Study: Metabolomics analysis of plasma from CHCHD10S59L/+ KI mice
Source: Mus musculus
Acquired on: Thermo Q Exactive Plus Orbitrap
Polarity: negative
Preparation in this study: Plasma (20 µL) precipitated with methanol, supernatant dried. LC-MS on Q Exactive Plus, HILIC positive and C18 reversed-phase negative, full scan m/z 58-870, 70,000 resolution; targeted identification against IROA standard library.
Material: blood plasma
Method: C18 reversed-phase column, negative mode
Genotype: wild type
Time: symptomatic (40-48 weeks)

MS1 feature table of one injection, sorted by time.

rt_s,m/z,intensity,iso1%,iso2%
777,158.978,8.4e5,-,-
777,226.966,3.8e5,-,-
777,329.234,3.5e5,-,-
777,184.915,3.5e5,-,-
778,399.276,4.8e5,29,-
778,321.148,8.5e5,-,-
779,446.906,9.0e5,-,-
779,582.881,4.4e5,-,-
779,630.303,4.0e5,-,-
779,440.889,3.4e5,-,-
779,452.923,8.0e5,-,-
779,514.894,6.0e5,-,-
779,385.260,3.3e5,-,-
779,306.919,2.7e5,-,-
779,100.932,2.1e5,-,-
780,546.280,2.7e5,-,-
780,102.956,6.0e5,-,-
780,520.911,4.9e5,-,-
781,293.213,3.4e5,-,-
781,283.228,2.4e5,18,-
782,576.864,2.1e5,-,-
782,115.932,2.4e5,-,-
782,115.908,1.9e5,-,-
782,343.228,9.1e5,23,-
782,508.877,2.2e5,-,-
783,317.213,9.2e5,21,-
783,675.295,3.1e5,20,-
783,294.954,2.4e5,-,-
783,489.176,3.1e5,-,-
783,134.894,3.0e5,-,-
783,478.294,2.5e5,-,-
783,668.274,2.3e5,-,-
783,325.200,2.3e5,-,-
784,117.924,4.3e5,-,-
784,284.224,3.6e5,19,-
784,810.267,1.9e5,-,-
784,491.266,4.9e5,31,-
784,742.279,3.8e5,32,12
784,445.260,3.4e5,29,-
784,528.287,2.2e5,-,-
784,674.291,9.0e5,-,-
784,421.188,8.7e5,-,-
784,145.923,3.0e5,-,-
785,279.164,2.4e5,-,-
785,335.221,6.7e5,19,-
785,198.931,3.5e5,-,-
785,345.244,2.7e5,24,-
785,403.208,2.5e5,-,-
785,285.208,4.7e5,14,-
786,321.244,4.0e5,18,-
786,355.196,3.3e5,22,-
786,297.244,1.2e6,20,-
786,274.182,2.4e5,-,-
787,271.228,5.4e5,21,-
788,590.337,2.5e5,-,-
788,115.932,1.9e5,-,-
788,561.271,3.9e5,34,-
788,657.323,2.0e5,-,-
789,680.319,3.7e5,-,-
789,636.262,2.1e5,39,-
789,700.307,9.5e5,32,11
789,768.294,3.7e5,-,-
789,613.335,7.9e5,28,-
789,421.258,3.0e5,38,-
789,337.200,2.9e5,22,-
789,554.302,2.7e5,-,-
789,504.309,2.4e5,-,-
790,114.933,6.5e5,-,-
790,323.260,1.9e5,-,-
790,694.289,1.9e5,-,-
791,341.213,4.7e5,32,-
791,367.247,3.5e5,-,-
791,319.228,3.2e5,-,-
791,100.932,2.1e5,-,-
792,524.279,7.9e5,32,-
792,527.319,4.1e5,-,-
792,100.925,3.8e5,-,-
793,500.279,8.6e5,30,-
793,476.279,8.0e5,29,-
793,333.221,6.4e5,21,-
793,413.291,5.4e5,22,-
793,193.090,2.2e5,-,-
793,499.294,3.1e5,-,-
793,594.303,2.3e5,28,-
794,457.333,4.2e5,35,-
794,117.918,1.2e6,-,-
794,295.228,1.1e6,20,-
794,407.281,7.4e5,26,-
794,342.171,3.8e5,28,-
794,443.350,4.1e5,29,-
794,249.150,2.3e5,-,-
795,132.941,2.5e5,-,-
795,363.216,2.0e5,-,-
795,498.290,9.2e5,-,-
795,698.390,6.6e5,35,10
795,118.926,4.1e5,-,-
795,243.197,3.7e5,-,-
795,465.214,3.2e5,27,-
796,347.260,2.9e5,30,-
796,712.405,1.1e6,37,11
